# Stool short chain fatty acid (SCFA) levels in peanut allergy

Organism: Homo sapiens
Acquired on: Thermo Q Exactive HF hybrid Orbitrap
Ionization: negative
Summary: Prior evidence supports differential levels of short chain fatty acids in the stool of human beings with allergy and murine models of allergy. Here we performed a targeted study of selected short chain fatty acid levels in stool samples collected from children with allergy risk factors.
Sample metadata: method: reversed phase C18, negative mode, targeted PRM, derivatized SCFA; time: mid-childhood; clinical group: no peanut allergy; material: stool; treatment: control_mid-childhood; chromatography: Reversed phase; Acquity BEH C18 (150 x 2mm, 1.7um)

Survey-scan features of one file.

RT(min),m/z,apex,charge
4.72,215.0683,1.8e4,-
4.72,256.0841,1.8e4,-
4.72,201.0413,1.7e4,-
4.72,335.1113,1.5e4,-
4.72,188.0936,1.5e4,-
4.72,303.1213,1.5e4,-
4.72,215.0936,1.5e4,-
4.72,248.1153,1.5e4,-
4.72,251.0898,1.5e4,-
4.72,172.0720,1.5e4,-
4.72,202.0618,1.4e4,-
4.72,332.1116,1.4e4,-
4.72,210.0628,1.3e4,-
4.72,215.0786,1.3e4,-
4.72,270.1111,1.3e4,-
4.72,170.0119,1.3e4,-
4.72,209.0176,1.2e4,-
4.72,344.1114,1.2e4,-
4.72,273.0742,1.2e4,-
4.72,256.0688,1.2e4,-
4.72,312.1217,1.1e4,-
4.72,173.0227,1.1e4,-
4.72,168.0770,4.1e4,-
4.72,179.0456,1.9e4,-
4.72,201.0891,1.3e4,-
4.73,200.0228,1.9e4,-
4.73,310.1159,1.5e4,-
4.73,186.0668,1.5e4,-
4.73,174.0513,1.4e4,-
4.73,180.0520,1.3e4,-
4.73,323.1111,1.2e4,-
4.73,318.0956,1.1e4,-
4.73,208.0360,1.1e4,-
4.73,187.0386,1.4e4,-
4.73,228.9552,1.3e4,-
4.74,202.9285,1.5e4,-
4.74,289.8904,1.2e4,-
4.74,178.9037,1.1e4,-
4.74,185.0463,2.5e4,-
4.74,169.0513,2.3e4,-
